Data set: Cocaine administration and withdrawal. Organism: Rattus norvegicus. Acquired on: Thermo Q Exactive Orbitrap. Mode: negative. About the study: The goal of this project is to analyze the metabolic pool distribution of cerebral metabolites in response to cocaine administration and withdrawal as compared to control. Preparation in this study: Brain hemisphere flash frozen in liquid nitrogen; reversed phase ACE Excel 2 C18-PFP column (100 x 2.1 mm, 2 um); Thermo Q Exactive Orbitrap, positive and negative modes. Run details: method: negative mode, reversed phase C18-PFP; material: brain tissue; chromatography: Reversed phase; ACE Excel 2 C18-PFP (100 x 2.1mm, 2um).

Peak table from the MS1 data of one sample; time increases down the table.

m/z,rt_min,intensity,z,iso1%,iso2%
129.0,1.98,1.0e4,-,-,-
300.2,1.98,8.5e3,-,-,-
194.1,1.99,2.1e4,-,-,-
283.3,1.99,7.7e3,-,-,-
969.1,1.99,6.3e3,-,-,-
680.3,2.00,3.6e4,1,42,13
592.2,2.00,3.5e4,1,35,-
251.1,2.00,1.3e4,-,-,-
477.2,2.00,1.2e4,1,24,22
775.5,2.00,1.1e4,-,-,-
590.3,2.00,2.6e4,1,45,-
706.3,2.00,1.0e4,1,44,-
402.2,2.00,9.6e3,1,30,-
717.2,2.00,9.2e3,1,35,-
705.4,2.00,8.5e3,-,-,-
813.6,2.00,7.7e3,-,-,-
745.1,2.00,7.5e3,-,-,-
689.9,2.00,6.6e3,-,-,-
696.2,2.00,6.5e3,-,-,-
812.3,2.00,6.4e3,-,-,-
716.5,2.01,9.6e3,-,-,-
313.1,2.02,3.6e4,1,16,-
178.1,2.02,1.1e4,-,-,-
729.1,2.02,7.4e3,1,39,-
698.1,2.02,6.5e3,1,51,-
215.1,2.02,6.1e3,-,-,-
416.2,2.03,2.6e4,-,-,-
470.9,2.04,2.1e4,1,17,-
810.3,2.04,2.0e4,1,45,-
257.4,2.04,1.1e4,-,-,-
311.2,2.04,8.2e3,-,-,-
450.3,2.04,7.8e3,1,29,-
876.9,2.04,7.3e3,-,-,-
415.2,2.04,6.4e3,-,-,-
493.9,2.04,2.4e4,-,-,-
179.1,2.04,1.3e4,-,-,-
692.0,2.04,1.1e4,1,54,-
438.1,2.04,7.6e3,-,-,-
930.1,2.04,6.7e3,-,-,-
425.3,2.04,6.7e3,-,-,-
493.2,2.04,6.5e3,-,-,-
622.2,2.04,6.2e3,-,-,-
411.2,2.05,1.7e4,-,-,-
430.3,2.05,1.0e4,-,-,-
616.2,2.05,8.6e3,-,-,-
931.0,2.05,6.3e3,-,-,-
540.3,2.06,2.4e4,1,25,12
776.5,2.06,1.2e4,-,-,-
728.5,2.07,1.9e4,1,45,-
182.1,2.07,1.4e4,-,-,-
502.1,2.07,1.4e4,1,35,-
315.2,2.07,1.3e4,-,-,-
129.0,2.07,1.0e4,-,-,-
420.3,2.07,7.9e3,-,-,-
485.3,2.07,7.0e3,-,-,-
737.3,2.07,6.2e3,-,-,-
395.2,2.07,3.1e4,1,23,-
549.2,2.07,2.5e4,1,39,-
455.3,2.07,2.3e4,1,21,-
201.1,2.07,7.5e3,-,-,-
446.2,2.07,6.3e3,-,-,-
221.2,2.08,1.3e4,-,-,-
800.6,2.08,1.1e4,1,58,20
583.9,2.08,8.7e3,-,-,-
632.3,2.08,7.3e3,1,40,-
434.2,2.08,6.8e3,-,-,-
488.2,2.08,6.5e3,1,40,25
376.3,2.09,8.8e3,-,-,-
864.0,2.10,1.9e4,1,72,-
537.2,2.10,1.5e4,-,-,-
675.2,2.10,1.4e4,-,-,-
677.2,2.10,1.2e4,1,33,-
399.2,2.10,1.1e4,1,39,-
236.2,2.10,1.1e4,-,-,-
676.4,2.10,1.0e4,-,-,-
538.3,2.10,9.0e3,-,-,-
267.2,2.10,8.8e3,-,-,-
652.4,2.10,8.3e3,-,-,-
164.1,2.10,8.0e3,-,-,-
539.0,2.11,2.3e4,-,-,-
260.1,2.11,2.0e4,-,-,-
363.1,2.11,1.5e4,1,31,-
348.1,2.11,7.9e3,-,-,-
576.3,2.11,3.0e4,1,31,-
288.2,2.11,2.9e4,1,18,-
544.9,2.11,2.6e4,1,31,-
707.1,2.11,9.6e3,-,-,-
568.9,2.12,2.1e4,-,-,-
870.7,2.12,7.3e3,-,-,-
898.4,2.12,6.1e3,1,56,-
706.3,2.12,6.0e3,-,-,-
617.1,2.12,5.8e3,-,-,-
935.3,2.12,5.7e3,1,75,-
737.3,2.13,1.3e4,-,-,-
735.1,2.13,1.1e4,1,70,-
598.0,2.13,1.0e4,-,-,-
378.1,2.13,8.9e3,-,-,-
759.3,2.13,8.7e3,-,-,-
843.3,2.13,8.4e3,-,-,-
758.6,2.13,8.3e3,-,-,-
599.0,2.13,7.2e3,-,-,-
454.1,2.13,2.3e4,1,40,-
795.1,2.13,1.7e4,-,-,-
587.3,2.13,1.4e4,-,-,-
959.9,2.13,9.4e3,-,-,-
372.3,2.13,8.1e3,-,-,-
986.1,2.13,7.8e3,-,-,-
558.0,2.13,6.9e3,-,-,-
812.0,2.13,5.8e3,-,-,-
836.3,2.13,5.7e3,-,-,-
727.0,2.14,3.0e4,1,37,-
254.0,2.14,2.4e4,-,-,-
772.8,2.14,1.7e4,-,-,-
798.2,2.14,1.6e4,1,31,-
998.5,2.14,1.3e4,-,-,-
394.1,2.14,1.2e4,-,-,-
588.3,2.14,9.6e3,-,-,-
725.2,2.14,7.3e3,-,-,-
315.2,2.14,6.8e3,-,-,-
964.1,2.14,6.6e3,-,-,-
764.1,2.14,6.3e3,-,-,-
954.2,2.14,6.1e3,-,-,-
603.9,2.15,3.7e4,1,46,-
439.3,2.15,2.9e4,1,20,-
721.4,2.15,2.7e4,-,-,-
647.5,2.15,1.7e4,-,-,-
241.2,2.15,1.3e4,-,-,-
253.3,2.15,1.2e4,-,-,-
596.4,2.15,1.2e4,1,38,-
926.6,2.15,1.1e4,-,-,-
275.1,2.15,1.1e4,-,-,-
438.4,2.15,1.1e4,-,-,-
624.5,2.15,1.0e4,-,-,-
335.2,2.15,9.8e3,-,-,-
670.5,2.15,9.2e3,-,-,-
760.8,2.15,7.7e3,-,-,-
804.0,2.15,6.8e3,1,56,-
350.2,2.15,6.5e3,-,-,-
764.7,2.15,6.0e3,-,-,-
731.2,2.15,3.8e4,1,53,-
643.4,2.15,3.1e4,1,50,-
415.4,2.15,3.0e4,-,-,-
980.8,2.15,9.6e3,-,-,-
463.0,2.15,8.2e3,-,-,-
763.2,2.15,7.9e3,-,-,-
658.1,2.15,7.8e3,1,52,-
664.2,2.15,7.5e3,-,-,-
831.2,2.15,7.5e3,-,-,-
523.4,2.15,6.6e3,-,-,-
700.4,2.15,6.4e3,-,-,-
306.2,2.15,6.3e3,-,-,-
703.5,2.15,6.2e3,-,-,-
290.1,2.15,6.0e3,-,-,-
602.1,2.15,5.9e3,-,-,-
756.1,2.15,5.6e3,-,-,-
706.0,2.16,3.3e4,1,55,-
686.5,2.16,3.1e4,1,57,9
559.3,2.16,2.7e4,-,-,-
434.3,2.16,2.3e4,1,33,-
640.5,2.16,1.6e4,-,-,-
849.3,2.16,1.6e4,1,43,-
548.0,2.16,1.5e4,-,-,-
473.2,2.16,1.5e4,1,38,-
757.6,2.16,1.4e4,-,-,-
314.2,2.16,1.2e4,-,-,-
615.1,2.16,1.1e4,-,-,-
855.6,2.16,9.8e3,1,57,-
680.3,2.16,9.2e3,-,-,-
553.2,2.16,8.5e3,-,-,-
593.2,2.16,7.9e3,1,45,-
888.7,2.16,7.1e3,-,-,-
865.0,2.16,6.8e3,-,-,-
231.2,2.16,6.5e3,-,-,-
897.3,2.16,6.2e3,-,-,-
296.4,2.16,5.9e3,-,-,-
964.9,2.16,5.9e3,-,-,-
248.9,2.17,1.9e4,-,-,-
844.2,2.17,1.8e4,1,63,-
316.2,2.17,1.5e4,-,-,-
610.4,2.17,1.5e4,-,-,-
524.2,2.17,9.6e3,-,-,-
674.3,2.17,8.3e3,-,-,-
774.3,2.17,8.2e3,-,-,-
675.4,2.17,7.7e3,-,-,-
591.2,2.17,7.6e3,-,-,-
689.4,2.17,7.1e3,-,-,-
869.7,2.17,7.1e3,-,-,-
250.1,2.17,6.0e3,-,-,-
667.1,2.17,6.0e3,1,64,-
551.3,2.17,2.6e4,1,50,-
178.1,2.17,2.2e4,-,-,-
720.1,2.17,2.0e4,-,-,-
349.3,2.17,1.6e4,-,-,-
445.2,2.17,1.5e4,1,32,25
301.0,2.17,1.4e4,-,-,-
827.4,2.17,1.3e4,-,-,-
562.1,2.17,1.3e4,-,-,-
651.3,2.17,1.2e4,1,40,-
884.1,2.17,1.1e4,1,69,-
783.0,2.17,9.8e3,-,-,-
999.5,2.17,9.8e3,-,-,-
637.4,2.17,9.2e3,-,-,-
769.0,2.17,7.5e3,-,-,-
673.2,2.17,7.3e3,-,-,-
677.4,2.17,6.8e3,-,-,-
769.9,2.17,6.5e3,-,-,-
179.2,2.17,6.5e3,-,-,-
467.3,2.17,6.3e3,-,-,-
669.5,2.17,6.2e3,-,-,-
302.2,2.17,6.1e3,-,-,-
914.7,2.17,6.1e3,-,-,-
521.3,2.17,6.0e3,-,-,-
698.5,2.17,5.9e3,-,-,-
518.2,2.18,3.6e4,-,-,-
241.2,2.18,2.8e4,1,20,-
859.2,2.18,2.3e4,1,53,-
783.3,2.18,2.2e4,-,-,-
655.2,2.18,1.3e4,-,-,-
724.1,2.18,1.2e4,-,-,-
695.3,2.18,1.2e4,1,67,-
330.2,2.18,9.7e3,-,-,-
630.9,2.18,9.6e3,-,-,-
994.1,2.18,8.8e3,-,-,-
563.1,2.18,8.5e3,-,-,-
632.6,2.18,7.6e3,-,-,-
854.2,2.18,7.2e3,-,-,-
374.2,2.18,7.0e3,-,-,-
876.4,2.18,6.9e3,-,-,-
324.2,2.18,6.7e3,-,-,-
581.3,2.18,6.7e3,-,-,-
469.2,2.18,6.5e3,-,-,-
172.1,2.18,6.4e3,-,-,-
760.1,2.18,6.1e3,1,65,-
699.2,2.18,5.7e3,-,-,-
258.1,2.19,2.7e4,1,20,-
420.3,2.19,2.0e4,1,36,16
260.1,2.19,1.6e4,-,-,-
505.2,2.19,1.1e4,1,40,-
904.4,2.19,9.2e3,1,92,-
516.3,2.19,9.0e3,-,-,-
694.4,2.19,9.0e3,-,-,-
529.3,2.19,8.3e3,-,-,-
458.2,2.20,1.1e4,-,-,-
926.4,2.20,9.2e3,1,87,-
288.2,2.20,2.1e4,-,-,-
276.1,2.20,1.0e4,1,18,-
617.1,2.20,5.9e3,-,-,-
867.8,2.21,1.3e4,-,-,-
297.1,2.21,1.0e4,-,-,-
653.9,2.22,1.6e4,-,-,-
378.1,2.22,9.7e3,-,-,-
854.9,2.22,8.1e3,-,-,-
794.8,2.22,7.8e3,-,-,-
720.2,2.22,6.5e3,-,-,-
772.2,2.22,5.8e3,-,-,-
651.1,2.23,1.5e4,-,-,-
735.2,2.23,1.1e4,1,66,-
584.1,2.23,9.2e3,1,57,-
227.2,2.23,8.1e3,-,-,-
217.0,2.23,8.1e3,-,-,-
462.2,2.23,7.4e3,-,-,-
454.2,2.23,7.2e3,-,-,-
574.1,2.23,6.6e3,1,53,-
853.8,2.23,6.1e3,-,-,-
737.2,2.23,5.9e3,-,-,-
414.2,2.24,1.4e4,-,-,-
461.2,2.24,9.3e3,-,-,-
373.2,2.24,1.9e4,-,-,-
358.2,2.24,1.8e4,-,-,-
608.2,2.24,1.8e4,1,48,16
607.3,2.24,1.7e4,-,-,-
518.3,2.24,1.2e4,-,-,-
606.1,2.24,1.0e4,-,-,-
716.9,2.24,8.1e3,1,44,-
380.2,2.24,7.2e3,-,-,-
733.0,2.24,6.1e3,-,-,-
755.3,2.24,5.7e3,1,69,-
367.1,2.25,1.5e4,1,25,28
941.1,2.25,1.1e4,-,-,-
896.6,2.25,8.9e3,-,-,-
455.1,2.26,2.0e4,1,21,-
782.6,2.26,1.9e4,-,-,-
172.1,2.26,1.3e4,-,-,-
500.1,2.26,1.2e4,1,35,-
521.2,2.26,8.1e3,-,-,-
641.1,2.26,7.8e3,-,-,-
176.0,2.27,3.4e4,1,18,-
192.1,2.27,2.1e4,-,-,-
282.2,2.27,1.5e4,-,-,-
411.2,2.27,7.9e3,-,-,-
900.2,2.27,7.0e3,-,-,-
892.8,2.27,5.7e3,1,83,-
712.7,2.28,2.8e4,-,-,-
423.2,2.28,3.4e4,1,27,15
450.2,2.28,3.2e4,1,25,15
784.2,2.28,2.8e4,1,39,-
397.3,2.28,1.3e4,-,-,-
388.3,2.28,9.6e3,-,-,-
900.6,2.28,6.5e3,-,-,-
806.2,2.28,6.4e3,-,-,-
396.2,2.29,1.2e4,-,-,-
810.4,2.29,8.9e3,-,-,-
826.7,2.30,2.5e4,-,-,-
863.1,2.30,1.3e4,1,67,-
862.4,2.30,1.0e4,-,-,-
838.2,2.30,6.4e3,-,-,-
809.5,2.30,5.9e3,-,-,-
932.0,2.31,8.8e3,-,-,-
417.2,2.31,6.5e3,-,-,-
826.4,2.31,1.8e4,-,-,-
658.3,2.31,1.5e4,1,23,-
662.1,2.31,1.1e4,1,33,-
543.6,2.31,1.1e4,-,-,-
680.1,2.31,9.5e3,-,-,-
299.1,2.31,9.1e3,-,-,-
506.2,2.31,7.9e3,-,-,-
837.3,2.31,6.9e3,-,-,-
511.2,2.31,6.7e3,-,-,-
190.1,2.31,6.3e3,-,-,-
258.1,2.32,3.6e4,1,18,-
233.1,2.32,2.2e4,-,-,-
358.1,2.32,2.1e4,-,-,-
398.1,2.32,1.1e4,-,-,-
376.2,2.32,1.0e4,1,22,-
253.1,2.32,9.8e3,-,-,-
657.4,2.32,8.4e3,-,-,-
618.1,2.32,6.5e3,1,45,-
717.0,2.32,6.3e3,-,-,-
847.2,2.33,1.8e4,1,29,-
720.6,2.33,1.2e4,-,-,-
265.2,2.33,7.6e3,-,-,-
244.1,2.33,6.6e3,-,-,-
715.5,2.35,8.7e3,-,-,-
122.0,2.35,3.2e4,1,13,-
373.2,2.35,1.7e4,-,-,-
729.2,2.35,1.3e4,-,-,-
477.3,2.35,7.9e3,1,51,-
248.0,2.36,2.7e4,1,19,-
707.1,2.36,8.9e3,1,37,-
666.1,2.36,8.3e3,1,68,-
892.4,2.36,7.0e3,1,82,-
950.2,2.37,2.0e4,1,35,-
718.4,2.37,1.8e4,-,-,-
719.2,2.37,1.3e4,1,23,-
272.1,2.37,1.3e4,-,-,-
330.2,2.37,1.0e4,-,-,-
468.2,2.37,8.9e3,-,-,-
394.2,2.37,7.6e3,-,-,-
310.2,2.37,6.3e3,-,-,-
750.2,2.37,6.0e3,-,-,-
389.1,2.38,2.2e4,1,26,14
326.1,2.38,1.5e4,-,-,-
484.2,2.38,6.7e3,-,-,-
801.6,2.39,3.4e4,-,-,-
221.9,2.39,1.1e4,-,-,-
383.3,2.39,9.2e3,-,-,-
573.2,2.39,7.5e3,-,-,-
354.2,2.39,2.9e4,1,20,-
648.2,2.39,1.4e4,1,33,19
466.2,2.39,1.4e4,1,42,-
912.1,2.39,6.8e3,-,-,-
973.2,2.39,6.1e3,1,59,-
802.3,2.40,1.6e4,-,-,-
458.2,2.40,1.4e4,1,36,-
804.9,2.40,5.9e3,-,-,-
960.8,2.40,5.8e3,-,-,-
463.3,2.41,3.2e4,1,31,-
815.5,2.41,1.6e4,-,-,-
729.1,2.41,1.6e4,1,35,-
572.1,2.41,1.5e4,-,-,-
814.1,2.41,1.3e4,-,-,-
370.2,2.41,1.2e4,-,-,-
874.0,2.41,6.3e3,1,62,-
322.2,2.42,2.7e4,1,30,9
260.1,2.42,2.6e4,-,-,-
861.9,2.42,1.4e4,1,70,-
813.0,2.42,6.7e3,-,-,-
812.1,2.42,6.2e3,-,-,-
327.1,2.43,1.1e4,-,-,-
952.4,2.43,1.0e4,1,77,-
873.3,2.43,8.9e3,-,-,-
314.2,2.43,6.6e3,-,-,-
947.3,2.43,6.0e3,-,-,-
192.1,2.43,3.3e4,-,-,-
288.1,2.43,1.5e4,1,21,-
456.0,2.43,1.0e4,-,-,-
165.0,2.43,9.6e3,-,-,-
920.0,2.43,8.0e3,-,-,-
948.0,2.43,7.9e3,1,53,-
831.4,2.44,1.3e4,-,-,-
261.1,2.44,8.9e3,-,-,-
485.2,2.44,8.8e3,-,-,-
580.2,2.44,8.3e3,1,43,-
796.3,2.44,7.3e3,1,73,-
253.1,2.44,7.1e3,-,-,-
507.2,2.44,6.8e3,1,50,-
275.1,2.45,3.1e4,1,15,-
890.6,2.45,2.3e4,1,64,23
901.5,2.45,8.6e3,1,50,-
549.2,2.46,1.0e4,-,-,-
